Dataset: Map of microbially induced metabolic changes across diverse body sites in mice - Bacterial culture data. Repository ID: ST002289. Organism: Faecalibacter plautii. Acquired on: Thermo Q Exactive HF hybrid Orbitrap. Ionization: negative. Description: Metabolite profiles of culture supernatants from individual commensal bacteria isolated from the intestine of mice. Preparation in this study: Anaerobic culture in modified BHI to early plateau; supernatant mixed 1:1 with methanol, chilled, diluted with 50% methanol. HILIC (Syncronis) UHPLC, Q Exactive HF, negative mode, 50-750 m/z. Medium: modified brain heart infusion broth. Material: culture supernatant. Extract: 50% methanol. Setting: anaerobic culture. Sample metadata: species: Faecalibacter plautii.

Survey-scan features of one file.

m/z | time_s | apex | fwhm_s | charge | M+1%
265.110 | 288 | 4.3e4 | 4 | - | -
334.998 | 288 | 4.1e4 | 8 | 1 | 27
245.113 | 288 | 2.6e4 | 7 | - | -
309.094 | 288 | 2.5e4 | 6 | - | -
373.123 | 288 | 2.4e4 | 4 | - | -
332.004 | 288 | 1.9e4 | 8 | - | -
227.053 | 288 | 1.9e4 | 10 | - | -
244.027 | 288 | 1.8e4 | 6 | - | -
286.880 | 288 | 1.5e4 | 13 | - | -
103.040 | 288 | 1.3e4 | 44 | - | -
185.993 | 289 | 1.1e5 | 12 | - | -
117.928 | 289 | 8.5e4 | 98 | - | -
273.964 | 289 | 8.2e4 | 17 | - | -
366.107 | 289 | 7.7e4 | 7 | - | -
358.143 | 289 | 5.5e4 | 4 | - | -
306.967 | 289 | 4.3e4 | 11 | - | -
421.181 | 289 | 2.5e4 | 6 | - | -
212.001 | 289 | 2.0e4 | 3 | - | -
95.013 | 289 | 1.8e4 | 10 | - | -
172.946 | 289 | 1.5e4 | 29 | - | -
547.166 | 289 | 1.5e4 | 6 | - | -
467.213 | 289 | 1.5e4 | 4 | - | -
393.186 | 289 | 1.3e4 | 6 | - | -
436.180 | 289 | 1.1e4 | 6 | - | -
201.967 | 289 | 1.1e4 | 15 | - | -
339.198 | 289 | 1.1e4 | 9 | - | -
83.931 | 289 | 1.1e4 | 16 | - | -
376.084 | 289 | 1.1e4 | 2 | - | -
131.034 | 289 | 9.9e4 | 11 | - | -
256.118 | 289 | 8.0e4 | 10 | 1 | 12
388.186 | 289 | 8.0e4 | 4 | 1 | 23
338.171 | 289 | 7.9e4 | 5 | 1 | 18
292.870 | 289 | 7.1e4 | 17 | - | -
149.045 | 289 | 7.0e4 | 10 | - | -
185.056 | 289 | 6.4e4 | 12 | - | -
235.033 | 289 | 6.1e4 | 16 | - | -
278.980 | 289 | 5.8e4 | 8 | - | -
270.090 | 289 | 5.7e4 | 14 | - | -
85.029 | 289 | 3.9e4 | 9 | - | -
295.946 | 289 | 2.8e4 | 23 | - | -
185.948 | 289 | 2.4e4 | 5 | - | -
424.030 | 289 | 2.2e4 | 5 | - | -
312.975 | 289 | 2.1e4 | 13 | - | -
278.076 | 289 | 1.9e4 | 9 | - | -
314.992 | 289 | 1.8e4 | 6 | - | -
177.040 | 289 | 1.2e4 | 10 | - | -
291.038 | 289 | 1.2e4 | 4 | - | -
183.969 | 289 | 1.1e4 | 10 | - | -
273.072 | 289 | 1.1e4 | 3 | - | -
269.113 | 289 | 1.1e4 | 4 | - | -
61.979 | 290 | 3.4e4 | 13 | - | -
89.008 | 290 | 3.3e4 | 25 | - | -
229.959 | 290 | 3.3e4 | 15 | - | -
125.024 | 290 | 2.7e4 | 9 | - | -
271.985 | 290 | 2.6e4 | 13 | - | -
310.077 | 290 | 2.6e4 | 6 | - | -
214.015 | 290 | 1.7e4 | 14 | - | -
243.134 | 290 | 1.7e4 | 9 | - | -
317.990 | 290 | 1.5e4 | 6 | - | -
165.040 | 290 | 1.4e4 | 10 | - | -
378.983 | 290 | 1.2e4 | 9 | - | -
518.233 | 290 | 1.2e4 | 3 | - | -
296.082 | 290 | 1.2e4 | 10 | - | -
273.977 | 290 | 1.1e4 | 12 | - | -
63.992 | 290 | 1.1e4 | 4 | - | -
237.079 | 290 | 1.1e4 | 6 | - | -
144.991 | 291 | 2.2e4 | 4 | - | -
319.983 | 291 | 2.1e4 | 14 | - | -
144.038 | 291 | 1.9e4 | 11 | - | -
128.028 | 291 | 1.5e4 | 5 | - | -
101.941 | 291 | 1.4e4 | 12 | - | -
313.879 | 291 | 1.3e4 | 11 | - | -
130.014 | 291 | 7.3e4 | 6 | - | -
222.829 | 291 | 3.6e4 | 6 | - | -
309.042 | 291 | 2.6e4 | 3 | - | -
248.921 | 291 | 2.1e4 | 9 | - | -
328.150 | 291 | 1.9e4 | 8 | - | -
278.069 | 291 | 1.9e4 | 6 | - | -
308.076 | 291 | 1.8e4 | 4 | - | -
347.093 | 292 | 7.3e4 | 17 | - | -
101.980 | 292 | 2.9e4 | 5 | - | -
184.072 | 292 | 2.7e4 | 6 | - | -
290.954 | 292 | 2.4e4 | 9 | - | -
387.139 | 292 | 2.3e4 | 5 | - | -
311.882 | 292 | 1.9e4 | 16 | - | -
119.946 | 292 | 1.4e4 | 10 | - | -
293.113 | 292 | 1.1e4 | 3 | - | -
338.108 | 292 | 1.1e4 | 16 | - | -
375.150 | 293 | 8.7e4 | 6 | 1 | 15
146.965 | 293 | 6.7e4 | 6 | - | -
441.197 | 293 | 4.6e4 | 7 | - | -
369.114 | 293 | 3.3e4 | 40 | - | -
224.826 | 293 | 3.2e4 | 6 | - | -
89.009 | 293 | 3.1e4 | 3 | - | -
129.975 | 293 | 2.9e4 | 8 | - | -
207.918 | 293 | 2.8e4 | 7 | - | -
174.001 | 293 | 2.2e4 | 7 | - | -
261.054 | 293 | 2.0e4 | 5 | - | -
102.027 | 293 | 1.6e4 | 9 | - | -
427.197 | 293 | 1.5e4 | 3 | - | -
273.108 | 293 | 1.1e4 | 6 | - | -
163.928 | 293 | 1.1e4 | 9 | - | -
207.050 | 293 | 1.5e4 | 9 | - | -
246.846 | 294 | 1.6e4 | 17 | - | -
332.113 | 294 | 1.6e4 | 4 | - | -
300.044 | 294 | 1.3e4 | 5 | - | -
316.085 | 294 | 1.1e4 | 3 | - | -
395.129 | 295 | 5.8e4 | 7 | 1 | 18
160.007 | 295 | 4.1e4 | 5 | - | -
187.072 | 295 | 3.1e4 | 9 | - | -
366.090 | 295 | 2.1e4 | 7 | - | -
244.849 | 295 | 1.5e4 | 15 | - | -
397.207 | 295 | 1.4e4 | 7 | - | -
278.062 | 295 | 1.3e4 | 5 | - | -
185.949 | 295 | 3.1e4 | 5 | - | -
300.082 | 295 | 1.6e4 | 6 | - | -
151.996 | 295 | 1.5e4 | 36 | - | -
157.870 | 296 | 5.1e4 | 10 | - | -
283.053 | 296 | 2.9e4 | 7 | - | -
197.056 | 296 | 2.4e4 | 5 | - | -
322.064 | 296 | 1.2e4 | 6 | - | -
218.816 | 297 | 2.4e4 | 17 | - | -
351.103 | 297 | 2.1e4 | 6 | - | -
285.144 | 297 | 1.6e4 | 12 | - | -
239.027 | 297 | 1.2e4 | 7 | - | -
404.181 | 297 | 5.1e4 | 4 | 1 | 19
220.813 | 297 | 2.2e4 | 15 | - | -
374.129 | 297 | 2.0e4 | 8 | - | -
125.046 | 297 | 2.0e4 | 6 | - | -
175.957 | 297 | 1.8e4 | 25 | - | -
127.051 | 297 | 1.6e4 | 7 | - | -
246.097 | 297 | 1.4e4 | 7 | - | -
600.247 | 298 | 9.9e4 | 12 | 1 | 28
118.924 | 298 | 3.2e4 | 25 | - | -
413.181 | 298 | 2.0e4 | 5 | - | -
317.134 | 298 | 1.8e4 | 5 | - | -
390.115 | 298 | 1.3e4 | 3 | - | -
271.129 | 299 | 9.5e4 | 5 | 1 | 13
406.142 | 299 | 5.7e4 | 4 | 1 | 24
508.275 | 299 | 3.0e4 | 5 | 1 | 34
345.129 | 299 | 2.6e4 | 5 | - | -
339.896 | 299 | 2.5e4 | 14 | - | -
303.919 | 299 | 2.2e4 | 24 | - | -
259.815 | 299 | 1.7e4 | 18 | - | -
117.030 | 299 | 1.6e4 | 6 | - | -
305.917 | 299 | 1.5e4 | 14 | - | -
340.150 | 299 | 1.3e4 | 5 | - | -
331.113 | 299 | 1.1e4 | 5 | - | -
74.024 | 299 | 1.7e4 | 7 | - | -
108.935 | 299 | 1.5e4 | 69 | - | -
283.067 | 299 | 1.2e4 | 10 | - | -
348.132 | 300 | 6.8e4 | 5 | 1 | 13
375.150 | 300 | 5.7e4 | 4 | 1 | 16
745.354 | 300 | 4.6e4 | 7 | 1 | 41
461.181 | 300 | 1.3e4 | 4 | - | -
235.038 | 300 | 1.1e4 | 4 | - | -
373.124 | 301 | 8.4e4 | 6 | - | -
241.082 | 301 | 4.4e4 | 5 | - | -
159.869 | 301 | 3.3e4 | 8 | - | -
456.179 | 301 | 2.9e4 | 6 | 1 | 21
397.171 | 301 | 2.8e4 | 5 | - | -
226.082 | 301 | 1.6e4 | 7 | - | -
427.197 | 301 | 1.6e4 | 4 | - | -
440.067 | 301 | 1.3e4 | 6 | - | -
168.066 | 301 | 1.1e4 | 9 | - | -
319.095 | 301 | 5.0e4 | 5 | 1 | 12
310.113 | 301 | 1.3e4 | 9 | - | -
223.071 | 302 | 7.4e4 | 4 | 1 | 8
255.821 | 302 | 5.9e4 | 15 | - | -
180.066 | 302 | 5.3e4 | 4 | - | -
246.061 | 302 | 4.8e4 | 6 | 1 | 10
185.949 | 302 | 3.0e4 | 4 | - | -
132.030 | 303 | 6.0e4 | 20 | - | -
257.818 | 303 | 5.8e4 | 16 | - | -
227.076 | 303 | 3.9e4 | 9 | - | -
275.087 | 303 | 1.4e4 | 6 | - | -
178.920 | 303 | 1.1e4 | 32 | - | -
271.102 | 303 | 1.1e4 | 9 | - | -
336.119 | 304 | 1.0e5 | 4 | 1 | 15
249.807 | 304 | 3.7e4 | 11 | - | -
326.090 | 304 | 3.0e4 | 4 | - | -
411.223 | 304 | 3.0e4 | 4 | - | -
361.135 | 304 | 2.2e4 | 6 | - | -
242.102 | 304 | 2.1e4 | 13 | - | -
375.129 | 304 | 2.0e4 | 4 | - | -
419.156 | 304 | 1.9e4 | 4 | - | -
380.145 | 304 | 1.8e4 | 4 | - | -
353.109 | 304 | 1.7e4 | 4 | - | -
219.044 | 304 | 1.1e4 | 8 | - | -
346.139 | 304 | 5.7e4 | 4 | 1 | 19
159.869 | 304 | 4.0e4 | 3 | - | -
334.116 | 304 | 3.6e4 | 6 | - | -
217.047 | 304 | 2.6e4 | 9 | - | -
230.012 | 304 | 1.9e4 | 8 | - | -
383.155 | 304 | 1.5e4 | 5 | - | -
278.827 | 304 | 1.1e4 | 14 | - | -
185.949 | 305 | 3.3e4 | 8 | - | -
381.084 | 305 | 2.5e4 | 6 | - | -
582.312 | 305 | 1.5e4 | 4 | - | -
171.831 | 305 | 1.3e4 | 14 | - | -
201.039 | 305 | 1.3e4 | 6 | - | -
228.098 | 306 | 1.0e5 | 6 | 1 | 9
187.024 | 306 | 8.8e4 | 8 | - | -
249.807 | 306 | 4.8e4 | 10 | - | -
115.020 | 306 | 2.5e4 | 17 | - | -
397.207 | 306 | 2.4e4 | 5 | - | -
375.139 | 306 | 1.3e4 | 5 | - | -
126.067 | 306 | 1.2e4 | 3 | - | -
159.869 | 307 | 5.3e4 | 6 | - | -
495.262 | 307 | 3.8e4 | 3 | - | -
167.836 | 307 | 3.1e4 | 13 | - | -
169.833 | 307 | 3.0e4 | 13 | - | -
455.213 | 307 | 2.8e4 | 4 | - | -
209.066 | 307 | 2.6e4 | 23 | - | -
146.982 | 307 | 2.2e4 | 30 | - | -
230.066 | 307 | 2.2e4 | 8 | - | -
144.959 | 307 | 2.1e4 | 34 | - | -
135.026 | 307 | 1.4e4 | 16 | - | -
169.834 | 307 | 1.3e4 | 14 | - | -
188.948 | 308 | 9.8e4 | 35 | - | -
174.040 | 308 | 5.4e4 | 9 | - | -
324.155 | 309 | 2.1e4 | 6 | - | -
435.943 | 309 | 1.4e4 | 3 | - | -
343.089 | 309 | 1.1e5 | 4 | - | -
360.118 | 309 | 5.0e4 | 4 | 1 | 18
311.079 | 309 | 4.2e4 | 4 | 1 | 23
445.153 | 309 | 4.2e4 | 3 | 1 | 22
338.098 | 309 | 4.2e4 | 3 | - | -
551.212 | 309 | 3.5e4 | 3 | 1 | 40
441.233 | 309 | 2.3e4 | 5 | - | -
560.208 | 309 | 1.6e4 | 3 | - | -
112.040 | 309 | 1.6e4 | 7 | - | -
421.032 | 309 | 1.5e4 | 4 | - | -
375.027 | 309 | 1.5e4 | 4 | - | -
404.144 | 309 | 1.5e4 | 3 | - | -
377.027 | 309 | 1.5e4 | 3 | - | -
382.100 | 309 | 1.3e4 | 3 | - | -
333.061 | 309 | 1.3e4 | 3 | - | -
359.063 | 309 | 1.3e4 | 3 | - | -
387.116 | 309 | 1.1e4 | 3 | - | -
159.029 | 310 | 8.4e4 | 6 | - | -
390.165 | 310 | 4.6e4 | 4 | 1 | 27
220.027 | 310 | 4.5e4 | 12 | - | -
341.893 | 310 | 2.6e4 | 7 | - | -
290.102 | 310 | 1.9e4 | 7 | - | -
276.100 | 310 | 1.6e4 | 3 | - | -
192.944 | 310 | 1.4e4 | 41 | - | -
557.255 | 310 | 1.2e4 | 5 | - | -
218.066 | 311 | 7.5e4 | 7 | 1 | 10
562.247 | 311 | 4.5e4 | 5 | 1 | 25
370.080 | 311 | 3.8e4 | 6 | - | -
241.082 | 311 | 3.5e4 | 6 | - | -
176.056 | 311 | 3.5e4 | 11 | - | -
89.040 | 311 | 3.4e4 | 9 | - | -
186.040 | 311 | 3.1e4 | 7 | - | -
530.236 | 311 | 2.3e4 | 5 | - | -
409.207 | 311 | 1.4e4 | 10 | - | -
245.042 | 311 | 1.4e4 | 23 | - | -
153.000 | 311 | 1.3e4 | 5 | - | -
126.056 | 311 | 1.1e4 | 6 | - | -
594.185 | 311 | 1.1e4 | 5 | - | -
535.184 | 311 | 5.7e4 | 3 | 1 | 27
157.050 | 311 | 1.3e4 | 9 | - | -
243.134 | 311 | 1.2e4 | 11 | - | -
200.056 | 312 | 5.4e4 | 7 | 1 | 11
228.798 | 312 | 4.7e4 | 13 | - | -
278.980 | 312 | 4.4e4 | 10 | - | -
290.033 | 312 | 4.1e4 | 4 | - | -
125.024 | 312 | 3.6e4 | 9 | - | -
95.013 | 312 | 3.5e4 | 9 | - | -
351.092 | 312 | 1.7e4 | 7 | - | -
371.088 | 312 | 1.6e4 | 4 | - | -
362.995 | 312 | 1.5e4 | 4 | - | -
294.097 | 312 | 1.5e4 | 5 | - | -
388.117 | 312 | 1.4e4 | 5 | - | -
167.082 | 312 | 1.3e4 | 3 | - | -
280.980 | 312 | 1.1e4 | 15 | - | -
273.108 | 312 | 1.1e4 | 5 | - | -
419.915 | 312 | 1.1e4 | 3 | - | -
136.862 | 313 | 1.0e5 | 20 | - | -
322.070 | 313 | 8.2e4 | 4 | 1 | 10
119.976 | 313 | 7.9e4 | 8 | - | -
344.090 | 313 | 7.5e4 | 4 | - | -
295.051 | 313 | 7.4e4 | 4 | 1 | 11
142.050 | 313 | 5.6e4 | 15 | - | -
165.019 | 313 | 5.2e4 | 8 | - | -
319.983 | 313 | 4.6e4 | 7 | - | -
358.999 | 313 | 3.7e4 | 4 | - | -
260.074 | 313 | 3.5e4 | 4 | - | -
360.999 | 313 | 3.3e4 | 4 | - | -
89.008 | 313 | 3.0e4 | 13 | - | -
284.124 | 313 | 3.0e4 | 7 | - | -
404.181 | 313 | 2.9e4 | 3 | - | -
260.072 | 313 | 2.8e4 | 4 | - | -
158.938 | 313 | 2.7e4 | 8 | - | -
544.180 | 313 | 2.6e4 | 4 | - | -
405.004 | 313 | 2.5e4 | 4 | - | -
343.035 | 313 | 2.4e4 | 4 | - | -
483.244 | 313 | 2.3e4 | 10 | 1 | 28
185.027 | 313 | 2.3e4 | 7 | - | -
317.033 | 313 | 2.1e4 | 5 | - | -
165.040 | 313 | 2.0e4 | 9 | - | -
386.986 | 313 | 2.0e4 | 4 | - | -
366.072 | 313 | 1.5e4 | 5 | - | -
410.098 | 313 | 1.4e4 | 4 | - | -
395.049 | 313 | 1.3e4 | 4 | - | -
309.022 | 313 | 1.3e4 | 9 | - | -
318.057 | 313 | 1.2e4 | 3 | - | -
353.997 | 313 | 1.2e4 | 5 | - | -
228.054 | 313 | 1.2e4 | 3 | - | -
367.104 | 313 | 6.3e4 | 7 | 1 | 16
306.967 | 313 | 3.2e4 | 8 | - | -
455.213 | 313 | 2.4e4 | 5 | - | -
218.959 | 313 | 2.4e4 | 9 | - | -
207.050 | 313 | 2.0e4 | 4 | - | -
255.071 | 313 | 1.6e4 | 9 | - | -
117.019 | 313 | 1.6e4 | 38 | - | -
114.948 | 313 | 1.5e4 | 12 | - | -
182.056 | 313 | 1.4e4 | 7 | - | -
337.124 | 313 | 1.3e4 | 5 | - | -
136.991 | 313 | 1.3e4 | 5 | - | -
272.124 | 313 | 1.3e4 | 9 | - | -
285.144 | 313 | 1.2e4 | 3 | - | -
97.029 | 313 | 1.1e4 | 7 | - | -
330.111 | 314 | 5.8e4 | 3 | - | -
157.061 | 314 | 4.1e4 | 6 | - | -
136.861 | 314 | 3.1e4 | 16 | - | -
293.048 | 314 | 2.7e4 | 9 | - | -
133.991 | 314 | 2.1e4 | 6 | - | -
189.040 | 314 | 1.6e4 | 5 | - | -
104.929 | 314 | 1.5e4 | 39 | - | -
172.988 | 314 | 1.4e4 | 24 | - | -
138.860 | 314 | 1.4e4 | 17 | - | -
258.006 | 314 | 1.3e4 | 5 | - | -
256.129 | 314 | 1.1e4 | 5 | - | -
201.070 | 314 | 1.1e4 | 14 | - | -
185.949 | 315 | 2.6e4 | 9 | - | -
89.009 | 315 | 3.0e4 | 11 | - | -
240.050 | 315 | 2.5e4 | 3 | - | -
262.038 | 315 | 2.5e4 | 5 | - | -
455.249 | 315 | 2.1e4 | 5 | - | -
224.998 | 315 | 2.0e4 | 13 | - | -
366.107 | 315 | 1.2e4 | 7 | - | -
239.996 | 315 | 1.1e4 | 3 | - | -
342.165 | 316 | 1.1e5 | 5 | 1 | 15
162.838 | 316 | 3.4e4 | 14 | - | -
102.933 | 316 | 3.1e4 | 44 | - | -
362.874 | 316 | 2.2e4 | 126 | - | -
378.142 | 316 | 1.1e4 | 3 | - | -
230.113 | 316 | 1.1e4 | 5 | - | -
575.200 | 316 | 1.1e4 | 4 | - | -
422.140 | 316 | 1.7e4 | 5 | - | -
222.043 | 317 | 8.0e4 | 7 | - | -
310.064 | 317 | 3.1e4 | 10 | - | -
89.040 | 317 | 2.9e4 | 24 | - | -
197.807 | 317 | 2.0e4 | 4 | - | -
136.894 | 317 | 1.7e4 | 14 | - | -
299.062 | 317 | 1.2e4 | 5 | - | -
272.933 | 318 | 2.2e4 | 5 | - | -
240.996 | 318 | 1.7e4 | 5 | - | -
278.069 | 318 | 1.5e4 | 6 | - | -
334.116 | 318 | 1.3e4 | 5 | - | -
216.098 | 318 | 1.1e4 | 4 | - | -
383.192 | 319 | 1.8e4 | 5 | - | -
258.055 | 319 | 1.4e4 | 5 | - | -
256.058 | 319 | 4.0e4 | 5 | - | -
283.077 | 319 | 2.0e4 | 5 | - | -
220.082 | 319 | 1.8e4 | 7 | - | -
138.019 | 319 | 1.2e4 | 96 | - | -
427.218 | 319 | 1.1e4 | 3 | - | -
115.920 | 320 | 9.5e4 | 6 | - | -
160.841 | 320 | 3.8e4 | 13 | - | -
390.165 | 320 | 3.5e4 | 3 | 1 | 20
369.119 | 320 | 2.9e4 | 8 | - | -
226.035 | 320 | 2.8e4 | 7 | - | -
263.102 | 320 | 1.8e4 | 8 | - | -
336.014 | 320 | 1.2e4 | 6 | - | -
346.139 | 321 | 1.1e5 | 4 | 1 | 21
244.066 | 321 | 5.9e4 | 8 | 1 | 8
404.181 | 321 | 5.0e4 | 3 | 1 | 23
282.996 | 321 | 4.4e4 | 7 | - | -
371.135 | 321 | 4.3e4 | 7 | 1 | 17
254.066 | 321 | 4.2e4 | 6 | 1 | 14
190.949 | 321 | 3.6e4 | 43 | - | -
374.129 | 321 | 3.5e4 | 27 | 1 | 15
356.145 | 321 | 1.9e4 | 18 | - | -
356.254 | 321 | 1.7e4 | 3 | - | -
159.868 | 321 | 1.6e4 | 6 | - | -
305.098 | 321 | 1.6e4 | 7 | - | -
424.156 | 321 | 1.2e4 | 7 | - | -
183.029 | 321 | 1.2e4 | 7 | - | -
370.139 | 321 | 1.2e4 | 6 | - | -
218.066 | 321 | 8.7e4 | 6 | 1 | 8
310.113 | 321 | 7.5e4 | 8 | 1 | 13
308.983 | 321 | 3.4e4 | 8 | - | -
164.057 | 321 | 2.1e4 | 6 | - | -
329.001 | 321 | 1.1e4 | 6 | - | -
163.060 | 322 | 7.3e4 | 37 | - | -
284.991 | 322 | 1.4e4 | 8 | - | -
148.918 | 323 | 7.0e4 | 58 | - | -
